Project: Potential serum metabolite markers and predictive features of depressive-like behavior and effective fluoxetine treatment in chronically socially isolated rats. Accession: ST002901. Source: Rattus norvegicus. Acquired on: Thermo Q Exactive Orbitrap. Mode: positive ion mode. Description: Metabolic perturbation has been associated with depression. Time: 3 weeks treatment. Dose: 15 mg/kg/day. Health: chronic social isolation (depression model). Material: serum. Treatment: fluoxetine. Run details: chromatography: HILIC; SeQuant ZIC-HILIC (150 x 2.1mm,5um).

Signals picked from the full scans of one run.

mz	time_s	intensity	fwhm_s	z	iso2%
169.0967	96	3.9e5	13	-	-
213.1228	96	3.3e5	13	-	-
141.0655	96	3.0e5	13	-	-
188.0913	96	2.6e5	13	-	-
170.0807	96	2.4e5	10	-	-
208.1327	96	1.9e5	19	-	-
282.1327	96	1.7e5	13	-	-
112.0754	96	1.4e5	13	-	-
301.1173	96	1.3e5	16	-	-
76.0392	96	1.2e5	13	-	-
144.0652	96	1.2e5	27	-	-
122.0838	96	1.1e5	16	-	-
205.0967	96	1.1e5	20	-	-
97.0394	96	7.2e4	16	-	-
391.2098	96	6.7e4	10	-	-
148.0753	96	6.2e4	20	-	-
81.0422	96	3.6e4	40	-	-
61.0398	99	8.7e5	29	-	-
189.0940	99	2.9e5	10	-	-
128.1067	99	2.8e5	13	-	-
225.1227	99	2.7e5	13	-	-
110.0598	99	2.6e5	13	-	-
128.0703	99	2.3e5	19	-	-
232.1172	99	6.5e4	20	-	-
122.0599	99	5.3e4	16	-	-
86.0233	99	2.2e4	30	-	-
104.0704	103	7.1e5	13	-	-
134.0961	103	3.4e5	16	-	-
177.1018	103	3.2e5	13	-	-
151.0862	103	2.2e5	19	-	-
240.1417	103	2.2e5	16	-	-
195.1124	103	1.7e5	26	-	-
132.0554	103	4.9e4	36	-	-
139.0499	106	1.4e6	13	-	-
432.2791	106	6.4e5	10	-	-
184.0963	106	3.7e5	23	-	-
98.0598	106	3.2e5	108	-	-
171.1124	106	2.4e5	16	-	-
96.0441	106	2.2e5	10	-	-
299.1380	106	2.0e5	13	-	-
176.0913	106	1.4e5	19	-	-
149.1071	106	1.3e5	10	-	-
141.1131	106	3.1e4	29	-	-
178.0630	109	4.7e5	10	-	-
114.0911	109	4.1e5	16	-	-
205.1330	109	2.6e5	19	-	-
178.0890	109	2.5e5	13	-	-
133.0757	109	2.4e5	10	-	-
175.0473	109	2.0e5	13	-	-
269.0945	109	1.4e5	13	-	-
168.0650	109	1.3e5	10	-	-
80.0494	109	9.9e4	36	-	-
84.0572	112	6.2e5	36	1	-
255.0643	112	4.0e5	13	-	-
121.0757	112	1.1e5	13	-	-
246.2052	112	5.1e4	20	-	-
224.1714	112	5.0e4	16	-	-
133.1049	112	3.8e4	50	-	-
130.0649	115	1.5e6	13	-	-
226.0891	115	1.2e6	19	-	-
476.3051	115	5.2e5	10	-	-
475.3339	115	3.4e5	10	-	-
243.1012	115	2.1e5	16	-	-
102.0548	115	2.0e5	13	-	-
370.3666	115	1.6e5	85	-	-
83.0663	115	8.1e4	45	-	-
116.1067	115	7.1e4	109	-	-
182.1171	115	7.0e4	32	-	-
82.0525	115	4.2e4	32	-	-
162.0546	119	1.4e6	16	-	-
173.1281	119	3.1e5	10	-	-
166.0489	119	2.9e5	26	-	-
164.0337	119	1.8e5	16	-	-
188.0913	119	1.5e5	16	-	-
469.1732	119	1.3e5	16	-	-
224.0475	119	1.1e5	26	-	-
83.0527	119	1.0e5	45	-	-
224.1272	119	9.1e4	13	-	-
368.3509	119	7.4e4	42	-	-
165.0461	122	1.2e6	29	1	-
224.0683	122	9.5e5	19	1	69
410.2000	122	8.8e5	10	-	-
207.0486	122	7.6e5	19	-	-
138.9942	122	6.0e5	23	-	-
125.1070	122	5.6e5	13	-	-
221.1099	122	4.9e5	19	-	-
245.0908	122	4.3e5	16	-	-
154.0772	122	4.1e5	29	-	-
168.0802	122	3.4e5	23	-	-
143.0852	122	3.3e5	23	-	-
177.0461	122	2.8e5	26	-	-
143.1176	122	2.6e5	10	-	-
652.4756	122	2.2e5	13	-	-
152.0257	122	2.1e5	23	-	-
172.0878	122	2.0e5	26	-	-
182.0361	122	1.9e5	23	-	-
143.0069	122	1.8e5	29	-	-
101.0707	122	1.7e5	58	-	-
641.1459	122	1.7e5	10	-	-
155.0809	122	1.7e5	26	-	-
